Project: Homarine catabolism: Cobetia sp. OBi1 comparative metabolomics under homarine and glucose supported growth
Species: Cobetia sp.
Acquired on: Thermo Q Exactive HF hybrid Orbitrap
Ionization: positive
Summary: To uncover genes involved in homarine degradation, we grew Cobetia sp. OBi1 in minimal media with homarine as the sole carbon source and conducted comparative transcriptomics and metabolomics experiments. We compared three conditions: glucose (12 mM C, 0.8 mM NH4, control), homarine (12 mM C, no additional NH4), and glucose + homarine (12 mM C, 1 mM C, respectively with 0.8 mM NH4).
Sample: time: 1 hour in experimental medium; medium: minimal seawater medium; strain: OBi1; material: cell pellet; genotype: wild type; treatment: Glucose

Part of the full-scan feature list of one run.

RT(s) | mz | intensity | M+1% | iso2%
5 | 219.048 | 3.3e4 | - | -
5 | 85.040 | 2.9e4 | - | -
6 | 101.108 | 7.4e4 | - | -
6 | 73.040 | 5.9e4 | - | -
6 | 68.050 | 5.2e4 | - | -
6 | 82.066 | 5.0e4 | - | -
6 | 81.070 | 4.8e4 | - | -
6 | 83.086 | 4.6e4 | - | -
7 | 180.159 | 7.1e4 | - | -
7 | 142.159 | 5.9e4 | - | -
7 | 62.982 | 5.5e4 | - | -
7 | 391.284 | 5.5e4 | - | -
7 | 144.928 | 4.7e4 | - | -
7 | 154.086 | 4.0e4 | - | -
7 | 227.108 | 3.8e4 | - | -
7 | 273.254 | 3.8e4 | - | -
7 | 123.092 | 3.6e4 | - | -
7 | 148.112 | 3.6e4 | - | -
7 | 136.076 | 3.1e4 | - | -
7 | 139.087 | 2.7e4 | - | -
7 | 175.054 | 2.5e4 | - | -
7 | 392.288 | 2.4e4 | - | -
8 | 142.939 | 7.8e4 | - | -
8 | 128.071 | 7.5e4 | - | -
8 | 189.091 | 7.4e4 | - | -
8 | 112.062 | 6.1e4 | - | -
8 | 142.086 | 4.9e4 | - | -
8 | 152.071 | 4.2e4 | - | -
8 | 268.155 | 4.1e4 | - | -
8 | 124.076 | 3.9e4 | - | -
8 | 126.092 | 3.0e4 | - | -
8 | 150.091 | 2.4e4 | - | -
8 | 180.102 | 2.4e4 | - | -
8 | 144.102 | 2.4e4 | - | -
8 | 176.140 | 2.3e4 | - | -
8 | 115.076 | 2.3e4 | - | -
8 | 60.082 | 1.8e4 | - | -
8 | 151.087 | 1.8e4 | - | -
8 | 123.081 | 1.3e4 | - | -
9 | 520.356 | 7.5e4 | - | -
9 | 270.148 | 4.6e4 | - | -
9 | 382.130 | 3.1e4 | - | -
9 | 358.234 | 2.1e4 | - | -
10 | 363.088 | 4.2e4 | - | -
10 | 388.212 | 1.4e4 | - | -
10 | 123.117 | 1.0e4 | - | -
10 | 158.097 | 1.0e4 | - | -
11 | 708.512 | 4.0e4 | - | -
11 | 286.117 | 2.0e4 | - | -
11 | 297.192 | 1.2e4 | - | -
11 | 364.233 | 1.2e4 | - | -
11 | 288.113 | 1.2e4 | - | -
11 | 324.217 | 1.2e4 | - | -
11 | 213.094 | 9.4e3 | - | -
12 | 358.201 | 3.4e4 | - | -
12 | 286.213 | 2.1e4 | - | -
12 | 428.276 | 2.1e4 | - | -
12 | 216.056 | 1.0e4 | - | -
13 | 403.026 | 1.9e4 | - | -
13 | 107.086 | 7.6e3 | - | -
14 | 310.045 | 1.6e4 | - | -
14 | 189.135 | 1.5e4 | - | -
15 | 172.153 | 1.4e4 | - | -
15 | 168.069 | 1.0e4 | - | -
15 | 227.105 | 9.5e3 | - | -
15 | 319.055 | 9.4e3 | - | -
16 | 111.067 | 3.3e4 | - | -
16 | 207.018 | 1.4e4 | - | -
16 | 237.946 | 1.1e4 | - | -
16 | 178.986 | 9.9e3 | - | -
16 | 461.273 | 9.4e3 | - | -
16 | 405.024 | 8.5e3 | - | -
17 | 346.223 | 9.4e3 | - | -
17 | 193.002 | 9.3e3 | - | -
17 | 218.212 | 8.1e3 | - | -
17 | 120.091 | 8.0e3 | - | -
17 | 154.123 | 7.8e3 | - | -
18 | 179.064 | 2.4e4 | - | -
18 | 130.065 | 2.2e4 | - | -
18 | 80.027 | 1.3e4 | - | -
18 | 165.114 | 1.0e4 | - | -
18 | 164.136 | 9.9e3 | - | -
18 | 537.167 | 9.1e3 | - | -
19 | 420.332 | 1.1e4 | - | -
19 | 318.191 | 1.0e4 | - | -
19 | 290.196 | 9.9e3 | - | -
19 | 721.507 | 7.7e3 | - | -
19 | 239.945 | 7.6e3 | - | -
20 | 108.081 | 4.7e4 | - | -
20 | 93.041 | 2.9e4 | - | -
20 | 90.111 | 1.5e4 | - | -
20 | 681.484 | 9.4e3 | - | -
20 | 399.972 | 8.3e3 | - | -
21 | 107.046 | 2.8e4 | - | -
21 | 536.166 | 1.7e4 | - | -
21 | 384.146 | 1.4e4 | - | -
21 | 243.207 | 1.2e4 | - | -
22 | 135.048 | 8.3e3 | - | -
23 | 123.080 | 1.7e4 | - | -
24 | 355.102 | 9.8e3 | - | -
24 | 140.986 | 8.1e3 | - | -
25 | 475.297 | 1.0e4 | - | -
25 | 252.940 | 7.9e3 | - | -
25 | 228.123 | 7.7e3 | - | -
25 | 251.985 | 7.6e3 | - | -
26 | 339.088 | 1.7e4 | - | -
26 | 123.081 | 1.4e4 | - | -
29 | 294.952 | 1.6e4 | - | -
29 | 104.027 | 1.0e4 | - | -
31 | 288.944 | 1.2e4 | - | -
31 | 256.059 | 9.0e3 | - | -
31 | 443.032 | 8.5e3 | - | -
31 | 346.223 | 8.1e3 | - | -
32 | 135.077 | 6.5e4 | - | -
32 | 383.114 | 3.4e4 | - | -
32 | 178.123 | 2.9e4 | - | -
32 | 318.028 | 1.9e4 | - | -
32 | 243.055 | 8.7e3 | - | -
32 | 154.123 | 8.5e3 | - | -
33 | 108.058 | 1.5e4 | - | -
33 | 164.136 | 8.5e3 | - | -
36 | 165.114 | 8.6e3 | - | -
37 | 168.123 | 8.3e3 | - | -
40 | 279.019 | 1.1e4 | - | -
40 | 121.101 | 8.2e3 | - | -
40 | 103.131 | 7.9e3 | - | -
43 | 438.379 | 1.2e4 | - | -
47 | 123.081 | 1.5e4 | - | -
47 | 234.918 | 8.8e3 | - | -
53 | 193.095 | 1.1e4 | - | -
53 | 151.087 | 1.0e4 | - | -
53 | 310.926 | 8.1e3 | - | -
55 | 132.056 | 1.3e4 | - | -
55 | 447.347 | 1.2e4 | - | -
55 | 188.958 | 1.0e4 | - | -
55 | 218.154 | 8.0e3 | - | -
56 | 482.405 | 9.8e3 | - | -
56 | 320.207 | 8.7e3 | - | -
57 | 399.972 | 8.6e3 | - | -
57 | 182.118 | 8.6e3 | - | -
58 | 474.894 | 9.5e3 | - | -
58 | 190.957 | 9.2e3 | - | -
61 | 400.888 | 1.7e4 | - | -
62 | 150.128 | 9.2e3 | - | -
63 | 241.059 | 1.8e4 | - | -
63 | 235.081 | 1.6e4 | - | -
63 | 123.081 | 1.4e4 | - | -
63 | 108.058 | 1.3e4 | - | -
63 | 189.020 | 1.1e4 | - | -
63 | 166.059 | 1.0e4 | - | -
63 | 394.353 | 9.1e3 | - | -
63 | 337.047 | 8.5e3 | - | -
63 | 400.244 | 7.8e3 | - | -
64 | 552.871 | 8.6e3 | - | -
64 | 384.359 | 8.3e3 | - | -
67 | 261.121 | 2.8e4 | - | -
69 | 145.979 | 9.7e3 | - | -
70 | 335.978 | 2.0e4 | - | -
70 | 423.183 | 1.1e4 | - | -
70 | 139.095 | 8.3e3 | - | -
71 | 180.102 | 7.9e3 | - | -
71 | 181.014 | 7.7e3 | - | -
71 | 159.169 | 7.6e3 | - | -
73 | 120.091 | 7.9e3 | - | -
73 | 258.243 | 7.9e3 | - | -
73 | 445.165 | 7.7e3 | - | -
74 | 226.211 | 1.1e4 | - | -
74 | 290.196 | 8.5e3 | - | -
76 | 123.100 | 8.8e3 | - | -
76 | 306.181 | 8.3e3 | - | -
77 | 234.185 | 8.3e3 | - | -
78 | 166.059 | 7.7e3 | - | -
78 | 181.170 | 7.7e3 | - | -
80 | 304.285 | 8.0e3 | - | -
81 | 589.519 | 2.1e4 | - | -
81 | 735.517 | 1.8e4 | 55 | -
81 | 721.505 | 1.4e4 | - | -
81 | 272.259 | 1.0e4 | - | -
81 | 769.499 | 1.0e4 | - | -
81 | 153.091 | 7.8e3 | - | -
82 | 766.559 | 7.0e4 | 43 | 17
82 | 780.574 | 6.3e4 | 52 | 11
82 | 563.504 | 4.2e4 | 36 | -
82 | 549.488 | 2.8e4 | 41 | -
82 | 820.607 | 2.4e4 | - | -
82 | 575.503 | 2.2e4 | 37 | -
82 | 806.591 | 1.9e4 | - | -
83 | 520.355 | 1.9e4 | - | -
83 | 603.535 | 1.3e4 | - | -
84 | 371.327 | 1.1e4 | - | -
85 | 770.533 | 1.1e4 | - | -
85 | 678.507 | 8.5e3 | - | -
86 | 718.537 | 8.7e4 | 40 | -
86 | 744.554 | 6.3e4 | 40 | 16
86 | 756.518 | 4.6e4 | 43 | -
86 | 466.176 | 2.2e4 | - | -
86 | 123.081 | 1.6e4 | - | -
86 | 688.491 | 1.4e4 | - | -
86 | 758.569 | 1.3e4 | - | -
86 | 742.501 | 1.2e4 | - | -
